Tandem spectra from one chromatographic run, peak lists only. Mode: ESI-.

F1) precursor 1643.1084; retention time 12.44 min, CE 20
#mz INTENSITY
885.5492 1.000
1643.1107 0.186
886.5526 0.151
826.5526 0.033
836.5364 0.025
885.4689 0.025
241.4500 0.023

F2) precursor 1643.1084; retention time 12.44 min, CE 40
#mz INTENSITY
885.5477 1.000
886.5497 0.096
241.0121 0.032
911.5591 0.025

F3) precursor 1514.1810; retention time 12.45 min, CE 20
#mz INTENSITY
782.6360 1.000
1514.1805 0.517
722.6132 0.405
783.6334 0.180
590.5985 0.100
725.6364 0.091
885.5109 0.071
721.5952 0.071
716.5219 0.065
776.5499 0.058
765.5366 0.055
747.5130 0.055
809.5096 0.051
756.4855 0.046
480.5463 0.042
811.5102 0.039
747.5610 0.039
782.8531 0.036

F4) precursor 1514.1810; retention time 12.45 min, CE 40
#mz INTENSITY
722.6166 1.000
716.5215 0.149
776.5410 0.121
255.2312 0.085
782.6365 0.076
687.5486 0.074
723.6282 0.071
1378.7695 0.055
253.2170 0.050
723.5668 0.045
121.0278 0.043
738.5110 0.042
721.6104 0.040
783.6411 0.037
764.5092 0.037
777.5428 0.036
662.4683 0.035
747.5481 0.030

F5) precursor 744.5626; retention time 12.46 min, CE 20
#mz INTENSITY
698.5556 1.000
699.5628 0.145
536.5060 0.111
237.2237 0.067
143.0351 0.062
241.1434 0.060
113.0257 0.056
698.6342 0.048
744.5528 0.047
455.9910 0.043
101.0212 0.043
698.4230 0.032
536.3647 0.027
701.6225 0.025
460.3226 0.023
699.3309 0.023
537.5023 0.022

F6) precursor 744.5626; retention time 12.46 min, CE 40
#mz INTENSITY
113.0247 1.000
101.0242 0.782
488.4832 0.725
254.2481 0.365
197.9975 0.271
245.2248 0.268
101.0141 0.221
241.2147 0.208
380.9695 0.185
255.2343 0.145
456.9945 0.125
237.2200 0.101
460.3228 0.099
309.2827 0.069
481.8500 0.063
256.2184 0.044
533.2307 0.043
723.4417 0.038

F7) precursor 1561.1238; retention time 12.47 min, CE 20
#mz INTENSITY
803.5632 1.000
802.5620 0.899
1561.1158 0.514
742.5430 0.199
184.8589 0.144
782.5234 0.126
718.5245 0.100
804.5681 0.092
885.5422 0.081
1501.0845 0.075
804.6470 0.066
1498.0369 0.063
829.5714 0.061
857.5506 0.061
743.5479 0.058
776.5432 0.054
830.4030 0.052
224.9696 0.047

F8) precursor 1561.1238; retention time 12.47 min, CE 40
#mz INTENSITY
742.5371 1.000
743.5441 0.519
803.5660 0.245
253.2159 0.210
802.5585 0.176
446.6155 0.076
778.5486 0.075
281.2486 0.072
507.2863 0.071
168.9868 0.060
799.5383 0.038
861.5542 0.035
743.1505 0.033
717.5159 0.028
764.5089 0.028
779.5405 0.021
743.9998 0.021
828.5201 0.020

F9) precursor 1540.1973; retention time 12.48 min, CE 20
#mz INTENSITY
782.6354 1.000
722.6167 0.274
1540.2043 0.259
803.5521 0.100
802.5559 0.097
837.5475 0.094
836.5314 0.093
835.5378 0.084
723.6215 0.052
782.5833 0.051
783.6138 0.047
809.5182 0.046
742.5419 0.042
1131.6337 0.036
825.5536 0.030
1480.1583 0.029
331.4990 0.029
714.1502 0.026

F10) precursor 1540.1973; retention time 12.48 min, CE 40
#mz INTENSITY
722.6157 1.000
782.6363 0.107
835.5354 0.101
742.5373 0.087
837.5457 0.080
836.5323 0.071
723.6165 0.061
723.5571 0.045
506.3191 0.037
721.6216 0.035
802.5614 0.032
783.6391 0.028
281.2478 0.027
799.5464 0.026
797.5736 0.025
746.5111 0.024

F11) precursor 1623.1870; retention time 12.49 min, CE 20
#mz INTENSITY
885.5475 1.000
1623.1847 0.593
886.5535 0.073
887.0831 0.055
248.9686 0.048
889.5399 0.039
881.0766 0.028

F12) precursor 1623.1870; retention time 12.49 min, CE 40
#mz INTENSITY
885.5497 1.000
886.5547 0.121
619.2843 0.063
101.5238 0.058
289.0204 0.055
885.8771 0.050
1612.3521 0.050
147.3421 0.042
581.3058 0.038
1248.0154 0.032
858.5562 0.031
747.5141 0.031
1272.1389 0.030
836.5273 0.029
803.5827 0.025
241.0125 0.025
919.5719 0.022

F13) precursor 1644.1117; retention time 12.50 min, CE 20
#mz INTENSITY
886.5526 1.000
885.5502 0.831
1644.1174 0.347
669.2432 0.099
887.5637 0.090
126.9885 0.063
394.9947 0.056
855.6893 0.040
835.5313 0.036
892.6678 0.032
885.7292 0.028
861.5580 0.026
912.5574 0.026
886.6785 0.026
887.4670 0.025
888.4393 0.024
836.1633 0.024

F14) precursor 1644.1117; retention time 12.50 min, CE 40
#mz INTENSITY
886.5507 1.000
885.5507 0.945
887.5473 0.090
800.5606 0.089
1022.0060 0.076
835.5371 0.065
912.5620 0.063
303.2294 0.061
886.6445 0.058
1216.0267 0.033
775.5466 0.031
955.0131 0.030
862.5590 0.030
716.5203 0.029
886.6777 0.027
717.8420 0.025
885.8478 0.021

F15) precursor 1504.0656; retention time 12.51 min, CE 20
#mz INTENSITY
746.5093 1.000
1504.0709 0.647
747.5143 0.169
772.5230 0.147
687.5392 0.138
747.5776 0.083
803.5618 0.075
111.4093 0.061
327.2292 0.053
802.5560 0.048
1445.1182 0.039
743.4752 0.033
764.5184 0.033
1457.4430 0.031
740.5372 0.029
765.5229 0.024
509.5682 0.023
773.5167 0.022

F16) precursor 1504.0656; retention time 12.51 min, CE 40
#mz INTENSITY
746.5115 1.000
772.5261 0.187
747.5150 0.159
742.5401 0.153
687.5447 0.144
327.2340 0.138
283.2387 0.063
765.5242 0.058
418.2691 0.056
661.0397 0.050
743.5462 0.036
773.5236 0.033
436.2811 0.030
766.5370 0.028

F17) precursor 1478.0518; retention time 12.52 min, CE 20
#mz INTENSITY
746.5104 1.000
1478.0555 0.802
747.5657 0.219
747.5159 0.085
776.5330 0.081
1295.2349 0.075
687.5550 0.070
436.2899 0.051
327.2327 0.050
777.5466 0.046
700.5677 0.044
747.0097 0.038
746.3661 0.036
772.5283 0.028
745.5923 0.027
772.3923 0.025
863.5567 0.023
746.7755 0.022

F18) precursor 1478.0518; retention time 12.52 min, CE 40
#mz INTENSITY
746.5140 1.000
327.2309 0.324
687.5457 0.215
747.5099 0.150
283.2434 0.077
318.0792 0.048
307.9405 0.046
418.2755 0.043
747.5626 0.036
718.5296 0.034
121.1070 0.032
436.2767 0.030
975.0749 0.027
217.1967 0.024
748.9042 0.023
717.5206 0.022
303.2302 0.020

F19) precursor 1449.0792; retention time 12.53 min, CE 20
#mz INTENSITY
1449.0784 1.000
748.5199 0.289
746.5116 0.268
747.5173 0.207
747.5640 0.107
715.5090 0.102
281.2495 0.088
327.2372 0.060
749.5301 0.045
1269.0024 0.032
620.3661 0.029
689.4839 0.028
748.1023 0.028
1243.8701 0.025
216.7723 0.025
436.2829 0.025
716.5103 0.019
747.4553 0.018

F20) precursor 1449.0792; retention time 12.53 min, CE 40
#mz INTENSITY
746.5099 1.000
327.2338 0.403
283.2434 0.142
747.5123 0.131
687.5411 0.079
749.5155 0.055
253.2179 0.054
177.1640 0.053
506.2658 0.048
417.2458 0.048
1449.0726 0.045
749.8622 0.043
689.5486 0.039
748.5620 0.039
715.0182 0.038
665.0018 0.034
748.5302 0.033
715.5143 0.033

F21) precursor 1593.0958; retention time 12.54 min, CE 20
#mz INTENSITY
861.5515 1.000
1593.0878 0.241
835.5289 0.177
862.5595 0.074
836.5227 0.048
845.5558 0.042
801.5605 0.035
742.5270 0.033
861.4241 0.029
861.6393 0.027
1557.0900 0.025
896.5511 0.023
862.4452 0.022
715.5134 0.021

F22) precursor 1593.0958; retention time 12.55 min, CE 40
#mz INTENSITY
861.5504 1.000
835.5350 0.303
862.5529 0.150
836.5395 0.079
281.2485 0.073
861.4254 0.035
863.1300 0.033
555.1578 0.032
860.5811 0.028
861.7162 0.027
776.5472 0.022

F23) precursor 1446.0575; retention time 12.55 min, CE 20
#mz INTENSITY
1446.0499 1.000
714.5060 0.895
747.5168 0.305
746.5141 0.281
688.4842 0.269
531.2424 0.073
715.5114 0.064
281.2495 0.056
825.5621 0.045
714.3968 0.045
688.8561 0.045
450.2603 0.042
688.4442 0.042
746.4287 0.033
1326.9661 0.029
688.6807 0.023

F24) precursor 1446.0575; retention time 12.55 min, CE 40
#mz INTENSITY
714.5090 1.000
746.5093 0.221
688.4908 0.201
281.2483 0.178
715.5112 0.169
253.2163 0.087
255.2259 0.075
1419.8656 0.067
279.2343 0.048
254.2189 0.040
687.5546 0.031
283.2401 0.029
804.2129 0.029
716.5197 0.026
851.0382 0.026
327.0090 0.024
1380.8118 0.021

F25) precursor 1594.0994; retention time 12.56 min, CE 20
#mz INTENSITY
862.5530 1.000
861.5494 0.826
1594.0984 0.446
836.5385 0.193
836.5841 0.163
835.5306 0.104
742.5426 0.080
863.5458 0.060
1019.0339 0.059
862.9289 0.048
846.6426 0.047
716.5279 0.046
745.0258 0.041
1369.9805 0.039
826.0033 0.032
863.6403 0.028
863.8864 0.026
1135.8209 0.024

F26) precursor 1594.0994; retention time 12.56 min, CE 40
#mz INTENSITY
862.5530 1.000
861.5444 0.916
835.5345 0.280
836.5346 0.279
776.5551 0.223
742.5332 0.107
863.5374 0.075
802.5628 0.070
467.2539 0.068
861.2766 0.065
887.5423 0.056
281.2442 0.052
865.1863 0.045
777.5546 0.040
862.9326 0.040
747.5056 0.040
716.5217 0.036
862.8749 0.031

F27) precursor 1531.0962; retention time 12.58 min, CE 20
#mz INTENSITY
1531.0923 1.000
773.5328 0.659
772.5274 0.440
747.5146 0.305
746.5056 0.132
747.5660 0.091
269.4169 0.081
757.5093 0.073
713.5458 0.063
776.5218 0.055
689.5485 0.055
772.3890 0.052
748.5599 0.052
876.3106 0.050
772.4811 0.050
1048.1899 0.046
750.5234 0.042
798.5458 0.042

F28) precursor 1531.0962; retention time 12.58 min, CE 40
#mz INTENSITY
773.5288 1.000
772.5273 0.900
747.5201 0.386
327.2317 0.359
746.5149 0.249
687.5416 0.138
774.5333 0.111
283.2338 0.093
149.1377 0.070
328.2293 0.059
303.2363 0.056
798.5579 0.055
748.5124 0.052
799.5858 0.052
774.6531 0.046
797.5478 0.046
462.2870 0.043
716.5292 0.040

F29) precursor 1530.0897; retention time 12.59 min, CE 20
#mz INTENSITY
772.5253 1.000
1530.0885 0.957
746.5123 0.157
773.5291 0.117
747.5147 0.106
797.5297 0.069
713.5336 0.056
772.4633 0.054
748.5211 0.045
283.2486 0.041
1512.0605 0.035
327.2348 0.029
738.4919 0.029
749.5170 0.027
1513.1230 0.027
839.7431 0.026
793.5150 0.026
798.5367 0.022

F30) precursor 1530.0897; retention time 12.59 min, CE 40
#mz INTENSITY
772.5266 1.000
746.5151 0.341
327.2336 0.175
773.5312 0.105
283.2414 0.092
716.5251 0.042
748.5296 0.024
826.5618 0.023

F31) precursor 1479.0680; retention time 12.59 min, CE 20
#mz INTENSITY
747.5157 1.000
1479.0667 0.684
747.5583 0.476
746.5089 0.360
748.5200 0.214
687.5522 0.159
776.5482 0.092
1420.0791 0.089
622.2042 0.073
281.2473 0.072
748.5648 0.039
716.6757 0.038
370.7979 0.037
748.1847 0.036
748.6122 0.035
688.9261 0.030
763.7841 0.027
779.5596 0.026

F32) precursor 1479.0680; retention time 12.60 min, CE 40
#mz INTENSITY
747.5179 1.000
746.5117 0.335
687.5465 0.266
748.5274 0.150
281.2478 0.122
253.2151 0.107
327.2324 0.081
436.2824 0.071
688.5531 0.058
716.5173 0.042
418.2855 0.037
328.2325 0.035
437.2922 0.035
491.2850 0.033
747.6385 0.028
688.4637 0.025
718.5327 0.025
283.2397 0.024

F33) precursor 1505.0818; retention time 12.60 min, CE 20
#mz INTENSITY
1505.0775 1.000
747.5181 0.766
747.5576 0.633
772.5231 0.435
773.5336 0.163
748.5225 0.122
283.2402 0.109
746.5131 0.103
773.4946 0.089
128.7974 0.087
167.0083 0.083
687.5455 0.069
802.5719 0.061
327.2360 0.043
748.3680 0.039
328.2319 0.036
1110.6831 0.035
745.4005 0.035

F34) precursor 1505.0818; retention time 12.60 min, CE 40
#mz INTENSITY
747.5179 1.000
772.5314 0.236
746.5090 0.220
773.5280 0.166
742.5359 0.110
687.5442 0.082
748.5262 0.076
283.2432 0.072
327.2326 0.064
177.1644 0.056
462.2963 0.047
279.2345 0.037
436.2754 0.036
281.2487 0.027
1446.0870 0.026
419.2789 0.024

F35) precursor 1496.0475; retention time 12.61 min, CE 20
#mz INTENSITY
747.5157 1.000
748.5239 0.312
1496.0518 0.217
631.0378 0.094
739.5101 0.087
746.5146 0.080
765.5790 0.074
776.5375 0.065
747.4618 0.059
764.5189 0.050
709.0144 0.041
1414.9960 0.025
748.0553 0.025
507.1823 0.025
847.0367 0.023
568.7947 0.021
753.1121 0.021
765.0872 0.021

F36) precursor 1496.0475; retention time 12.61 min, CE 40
#mz INTENSITY
747.5165 1.000
748.5187 0.354
764.5214 0.251
303.2323 0.121
255.2314 0.111
746.5150 0.081
765.5408 0.078
301.2177 0.076
738.5070 0.065
463.0951 0.061
452.2747 0.047
773.5333 0.045
327.2345 0.044
171.8814 0.043
152.9856 0.041
749.5208 0.039
1263.0334 0.038
688.4871 0.037

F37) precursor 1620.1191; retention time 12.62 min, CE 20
#mz INTENSITY
861.5490 1.000
862.5548 0.959
1620.1316 0.572
836.5884 0.224
802.5601 0.186
887.5634 0.177
828.5886 0.160
836.5257 0.145
742.5470 0.120
1560.1278 0.091
835.5372 0.077
768.5503 0.073
380.4246 0.069
803.5638 0.064
888.5532 0.062
837.4438 0.058
837.5851 0.053
871.5976 0.048

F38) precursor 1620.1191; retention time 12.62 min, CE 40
#mz INTENSITY
861.5492 1.000
862.5530 0.876
776.5581 0.280
802.5706 0.242
887.5576 0.144
888.5652 0.137
742.5393 0.135
768.5472 0.126
836.5363 0.087
862.6331 0.082
247.1996 0.078
373.6077 0.066
889.5646 0.059
885.5388 0.048
863.5484 0.044
845.5500 0.043
1603.1371 0.039
835.5380 0.033

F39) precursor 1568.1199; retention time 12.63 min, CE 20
#mz INTENSITY
776.5502 1.000
836.5795 0.771
835.5359 0.493
716.5233 0.256
836.5359 0.234
1568.1211 0.216
219.1597 0.160
783.6473 0.135
810.5259 0.126
837.5811 0.121
862.5649 0.106
915.0099 0.099
810.5587 0.076
1451.4177 0.068
777.5544 0.067
837.5414 0.065
776.6468 0.064
802.5679 0.062

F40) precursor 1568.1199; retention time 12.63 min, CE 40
#mz INTENSITY
776.5602 1.000
716.5211 0.991
810.5245 0.652
836.5808 0.482
777.5555 0.427
836.5384 0.270
835.5334 0.193
723.4967 0.191
253.2132 0.127
717.5267 0.127
688.5435 0.122
837.5859 0.115
838.5613 0.114
862.5461 0.114
774.5298 0.112
419.2580 0.112
258.2520 0.101
775.5474 0.100

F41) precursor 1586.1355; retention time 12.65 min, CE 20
#mz INTENSITY
828.5759 1.000
802.5600 0.739
1586.1317 0.687
768.5517 0.508
742.5373 0.322
829.5685 0.205
743.5363 0.200
1540.3198 0.136
1526.1062 0.113
1404.0201 0.096
827.5527 0.088
793.5292 0.087
826.5738 0.080
1436.3651 0.080
750.9767 0.063
852.5809 0.062
829.2093 0.062
777.5143 0.056

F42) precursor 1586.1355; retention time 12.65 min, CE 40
#mz INTENSITY
768.5538 1.000
742.5392 0.854
828.5708 0.360
802.5609 0.312
836.5280 0.120
743.4849 0.114
829.5744 0.100
1042.3604 0.098
769.5023 0.094
746.5139 0.087
810.5249 0.076
828.4536 0.060
769.5646 0.059
671.1527 0.055
888.5497 0.054
194.3741 0.050
1421.9916 0.039
743.5519 0.039

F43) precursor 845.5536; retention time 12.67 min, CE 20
#mz INTENSITY
845.5554 1.000
112.9838 0.111
215.0864 0.066
280.2386 0.063
279.2345 0.053
761.0126 0.048
403.4290 0.046
241.0084 0.043
643.0142 0.042
377.2087 0.034
759.5851 0.033
594.0342 0.032
806.1537 0.027
252.9016 0.025
511.2482 0.023
522.0292 0.023
476.6971 0.022
341.8745 0.020

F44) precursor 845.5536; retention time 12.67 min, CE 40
#mz INTENSITY
403.2601 1.000
845.5584 0.770
279.2339 0.594
112.9841 0.369
242.0106 0.262
674.9940 0.233
377.2396 0.217
591.1440 0.202
492.0114 0.202
241.0136 0.182
305.2492 0.175
126.9819 0.151
183.0318 0.123
583.3147 0.118
621.0174 0.100
586.3466 0.093
280.2704 0.090
621.0497 0.089

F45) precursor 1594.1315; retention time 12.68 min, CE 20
#mz INTENSITY
861.5477 1.000
802.5570 0.893
862.5494 0.738
1594.1425 0.712
836.5814 0.686
836.5286 0.555
862.5901 0.519
776.5482 0.476
742.5361 0.431
810.5221 0.395
810.5483 0.358
835.5410 0.336
716.5204 0.279
837.5430 0.276
760.4872 0.200
653.4734 0.197
761.5019 0.193
811.5262 0.171

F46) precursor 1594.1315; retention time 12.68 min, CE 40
#mz INTENSITY
776.5565 1.000
742.5370 0.542
861.5500 0.502
802.5693 0.397
862.5457 0.376
810.5301 0.363
836.5801 0.270
835.5272 0.207
716.5236 0.194
327.2319 0.172
836.5357 0.170
723.4971 0.139
777.5654 0.095
279.2295 0.092
743.5552 0.091
863.5582 0.090
478.2931 0.089
863.5894 0.087

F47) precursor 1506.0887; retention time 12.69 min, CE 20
#mz INTENSITY
748.5327 1.000
1506.0872 0.940
774.5418 0.401
747.5490 0.324
747.5152 0.307
773.5443 0.296
802.5609 0.135
747.4583 0.118
327.2317 0.111
716.5315 0.109
749.5322 0.085
779.7737 0.084
714.5020 0.080
764.5258 0.074
786.5309 0.070
718.4122 0.069
687.5469 0.063
790.5245 0.060

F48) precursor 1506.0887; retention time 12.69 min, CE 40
#mz INTENSITY
748.5255 1.000
774.5425 0.294
747.5159 0.277
327.2340 0.215
743.5367 0.169
687.5367 0.150
773.5267 0.148
749.5454 0.123
277.2103 0.117
950.1812 0.116
687.5599 0.114
281.2460 0.110
746.5009 0.110
1342.0222 0.099
255.2281 0.092
714.5097 0.085
775.5278 0.083
329.2331 0.075

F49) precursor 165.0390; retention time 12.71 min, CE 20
#mz INTENSITY
118.9591 1.000
116.9461 0.917
141.0132 0.057
116.9909 0.040
119.0019 0.027

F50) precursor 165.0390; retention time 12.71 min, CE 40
#mz INTENSITY
145.9857 1.000
131.9967 0.557
114.8872 0.213
147.9287 0.131
108.8642 0.131
140.0611 0.115
150.9077 0.098
134.0142 0.087

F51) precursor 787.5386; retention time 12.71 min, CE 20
#mz INTENSITY
787.5353 1.000
700.5011 0.496
727.5466 0.327
417.2417 0.246
306.2568 0.236
436.2520 0.219
435.2526 0.204
418.2471 0.163
303.2228 0.133
483.9793 0.132
251.2025 0.125
321.2770 0.104
152.9941 0.103
433.2279 0.099
282.2521 0.095
647.0598 0.089
699.4911 0.086
543.9985 0.083

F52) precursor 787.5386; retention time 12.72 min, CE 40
#mz INTENSITY
281.2468 1.000
282.2499 0.548
152.9942 0.315
295.2634 0.257
253.2167 0.187
352.8990 0.119
278.2195 0.116
279.2281 0.103
435.2576 0.089
121.0303 0.080
267.2364 0.069
476.9932 0.067
466.3363 0.064
436.2461 0.061
467.3391 0.051
743.6777 0.050
254.2142 0.048
134.9865 0.045

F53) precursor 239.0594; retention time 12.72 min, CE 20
#mz INTENSITY
198.9959 1.000
227.8552 0.427
211.0554 0.392
194.9072 0.277
236.1891 0.188
226.8321 0.185
187.8422 0.154
119.9845 0.108
133.8284 0.108
198.2260 0.108
219.1737 0.108
195.8864 0.097
191.0339 0.094
149.9909 0.092
138.9530 0.082
236.8687 0.077

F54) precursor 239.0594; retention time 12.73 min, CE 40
#mz INTENSITY
127.8477 1.000
153.9554 0.478
211.9012 0.474
198.9224 0.371
201.9488 0.368

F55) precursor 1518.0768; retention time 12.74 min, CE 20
#mz INTENSITY
760.5097 1.000
1518.0785 0.291
786.5214 0.146
776.5438 0.088
761.5239 0.088
802.5602 0.078
152.9892 0.078
673.4836 0.065
277.2115 0.051
438.2926 0.045
563.7696 0.044
601.5388 0.040
788.5353 0.038
735.4802 0.035
740.5221 0.030
376.7416 0.030
1417.9025 0.028
307.2620 0.025

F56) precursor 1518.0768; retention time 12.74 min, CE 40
#mz INTENSITY
760.5129 1.000
673.4814 0.413
786.5312 0.231
700.5195 0.115
419.2560 0.107
761.5198 0.074
773.5302 0.067
729.8719 0.060
742.5309 0.052
277.2124 0.051
716.5371 0.045
283.2592 0.041
281.2470 0.037
1336.0609 0.037
776.5632 0.035
704.5164 0.035
729.5436 0.035
309.2840 0.034

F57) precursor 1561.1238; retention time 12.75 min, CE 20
#mz INTENSITY
803.5630 1.000
802.5582 0.945
1561.1188 0.716
743.5460 0.365
742.5400 0.309
1263.2637 0.237
1501.0856 0.235
828.5674 0.232
804.5629 0.228
778.5601 0.209
862.5701 0.189
776.5515 0.189
768.5659 0.159
845.5496 0.156
1166.1467 0.138
804.6113 0.136
810.5646 0.130
811.5391 0.127

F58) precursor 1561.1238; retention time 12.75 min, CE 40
#mz INTENSITY
742.5394 1.000
769.5607 0.614
743.5445 0.594
802.5585 0.452
786.5248 0.387
811.5283 0.375
717.5284 0.351
803.5668 0.347
776.5356 0.277
777.5483 0.255
281.2488 0.239
768.5554 0.224
196.0354 0.218
804.5544 0.180
257.2433 0.171
716.5166 0.168
744.5548 0.156
775.5515 0.143

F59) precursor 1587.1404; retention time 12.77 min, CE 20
#mz INTENSITY
828.5697 1.000
803.5636 0.793
1587.1339 0.768
802.5639 0.634
829.5828 0.436
1521.0463 0.301
862.5513 0.273
854.5992 0.250
742.5461 0.206
761.5184 0.164
810.5268 0.157
743.5380 0.151
769.5565 0.142
863.5421 0.141
835.5246 0.140
1580.9163 0.140
744.5363 0.135
830.1512 0.130

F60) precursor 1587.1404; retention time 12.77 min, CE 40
#mz INTENSITY
768.5532 1.000
769.5590 0.882
743.5353 0.586
803.5594 0.442
742.5415 0.403
828.5650 0.288
829.5859 0.284
254.2239 0.225
777.5449 0.217
835.5297 0.199
836.5466 0.175
369.2531 0.163
802.5710 0.156
862.5508 0.143
770.5703 0.140
527.0109 0.137
776.5461 0.126
361.0056 0.123

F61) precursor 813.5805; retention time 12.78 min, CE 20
#mz INTENSITY
753.5610 1.000
303.2331 0.203
464.3094 0.130
304.2407 0.125
752.5546 0.125
305.2388 0.104
750.7004 0.095
331.2616 0.090
608.9907 0.084
611.0235 0.083
471.2867 0.076
469.0324 0.070
586.0529 0.069
277.2170 0.067
321.2788 0.063
665.0293 0.058
688.0128 0.057
268.0202 0.051

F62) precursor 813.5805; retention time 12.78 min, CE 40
#mz INTENSITY
321.2827 1.000
448.3197 0.661
277.2126 0.647
465.3193 0.578
278.2217 0.532
283.2668 0.509
307.2510 0.397
306.2381 0.387
233.2295 0.362
304.2348 0.325
281.2480 0.314
593.9927 0.293
279.2283 0.263
261.2542 0.238
154.9955 0.232
466.3210 0.219
492.3480 0.216
305.2471 0.192

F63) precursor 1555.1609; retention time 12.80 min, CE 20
#mz INTENSITY
802.5590 1.000
797.6021 0.679
1555.1610 0.585
742.5359 0.257
798.6055 0.214
803.5742 0.140
737.5693 0.113
743.5361 0.090
814.5871 0.086
871.5678 0.085
801.5601 0.060
1495.1316 0.060
761.5131 0.055
1498.0359 0.049
837.5826 0.048
1495.1730 0.047
800.5605 0.044
786.5738 0.042

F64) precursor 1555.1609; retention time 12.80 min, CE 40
#mz INTENSITY
742.5401 1.000
737.5817 0.748
802.5605 0.500
797.6053 0.279
288.2899 0.184
279.2369 0.109
420.9904 0.104
736.5728 0.062
738.5826 0.059
504.2992 0.057
740.5883 0.057
810.5580 0.051
743.5415 0.049
654.9814 0.047
868.0298 0.046
289.2984 0.046
801.5739 0.043
972.4201 0.042

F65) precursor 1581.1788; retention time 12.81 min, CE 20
#mz INTENSITY
828.5748 1.000
1581.1775 0.859
797.6060 0.625
1521.1566 0.207
768.5446 0.205
798.6055 0.108
737.5786 0.105
769.5585 0.084
797.5500 0.059
798.7183 0.058
813.5750 0.056
861.5465 0.055
839.6663 0.054
763.5188 0.050
419.2614 0.049
1522.0885 0.049
790.5004 0.048
938.8468 0.040

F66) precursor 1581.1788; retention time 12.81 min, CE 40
#mz INTENSITY
768.5548 1.000
737.5792 0.950
828.5748 0.455
797.6024 0.453
288.2919 0.140
829.5681 0.096
480.3092 0.082
798.6061 0.079
737.8798 0.075
1256.7734 0.073
291.9652 0.068
861.5355 0.065
776.5563 0.059
739.5223 0.058
828.3833 0.058
437.0233 0.054
305.2481 0.054
446.8469 0.054

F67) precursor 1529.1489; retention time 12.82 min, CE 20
#mz INTENSITY
797.6025 1.000
776.5466 0.998
1529.1492 0.578
777.5549 0.319
737.5836 0.232
716.5233 0.167
798.6097 0.155
717.5143 0.128
789.5804 0.108
828.5603 0.073
775.5283 0.067
760.5120 0.066
774.5088 0.063
1469.1375 0.060
810.5737 0.050
796.6102 0.050
716.6685 0.049
1124.4875 0.047

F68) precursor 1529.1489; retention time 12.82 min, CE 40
#mz INTENSITY
716.5240 1.000
737.5782 0.843
776.5452 0.739
775.5413 0.386
797.6062 0.256
777.5475 0.231
288.2892 0.132
304.2395 0.120
786.5283 0.112
253.2124 0.109
354.9915 0.103
774.5469 0.094
704.5325 0.092
762.5537 0.090
577.0627 0.080
611.2998 0.076
738.5972 0.071
329.2472 0.068

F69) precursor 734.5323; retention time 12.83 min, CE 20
#mz INTENSITY
227.1994 1.000
674.5106 0.857
675.5145 0.440
464.3121 0.319
255.2374 0.210
734.5233 0.147
206.2132 0.143
511.0172 0.108
224.0703 0.096
603.4275 0.087
228.2027 0.082
569.6721 0.067
674.9615 0.064
675.7639 0.063
448.2876 0.054
479.9956 0.054
675.9214 0.030
619.7169 0.025

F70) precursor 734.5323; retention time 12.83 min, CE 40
#mz INTENSITY
227.2020 1.000
375.2277 0.127
464.3166 0.089
430.9924 0.085
255.2386 0.063
136.9966 0.063
446.2819 0.062
225.1851 0.043
478.7048 0.041
360.9950 0.040
526.9902 0.037
269.0152 0.036
623.4482 0.035
227.2827 0.032
237.1954 0.020

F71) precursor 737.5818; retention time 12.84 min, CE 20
#mz INTENSITY
305.2495 1.000
450.2585 0.909
288.2962 0.671
432.2766 0.525
677.5309 0.452
502.2950 0.449
340.0783 0.441
556.9810 0.436
228.2116 0.414
451.2993 0.412
647.6296 0.305
464.9815 0.242
627.0693 0.242
737.5814 0.213
461.3257 0.107
679.5146 0.091
448.8259 0.082
528.7923 0.075

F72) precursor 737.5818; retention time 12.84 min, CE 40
#mz INTENSITY
305.2485 1.000
450.2953 0.382
168.0393 0.367
371.0128 0.363
475.0265 0.348
228.2019 0.319
214.0479 0.294
139.9979 0.266
239.2438 0.241
549.5297 0.217
412.4365 0.129
664.6431 0.115
214.0680 0.052
271.0509 0.052
305.3209 0.047
448.9732 0.047
472.9517 0.044
469.0008 0.037

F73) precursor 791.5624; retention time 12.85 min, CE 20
#mz INTENSITY
731.5420 1.000
723.5169 0.224
281.2433 0.124
267.2419 0.103
253.2219 0.099
256.2352 0.098
242.2189 0.097
304.2320 0.061
462.2944 0.056
732.5297 0.052
607.0276 0.051
268.2315 0.049
722.5164 0.047
730.5344 0.046
704.5370 0.039
742.5503 0.037
303.2780 0.037
282.2460 0.037

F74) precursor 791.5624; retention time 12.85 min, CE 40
#mz INTENSITY
255.2317 1.000
267.2333 0.769
241.2156 0.764
282.2547 0.411
303.2239 0.397
281.2482 0.387
268.2348 0.311
168.0426 0.239
305.2477 0.224
437.2801 0.217
242.2225 0.151
436.2715 0.148
398.9797 0.146
301.0083 0.115
295.2569 0.087
731.5343 0.072
269.2549 0.063
628.0625 0.057

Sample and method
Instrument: Agilent 6560 Ion Mobility
This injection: method: negative mode, DDA, reversed phase lipidomics; run type: pooled QC; material: Kidney; chromatography: Reversed phase; Thermo Hypersil GOLD aQ (100 x 2.1mm,1.9um)
Project: Hypertonic stress promotes intracellular lipid accumulation via glutamine anaplerosis
Repository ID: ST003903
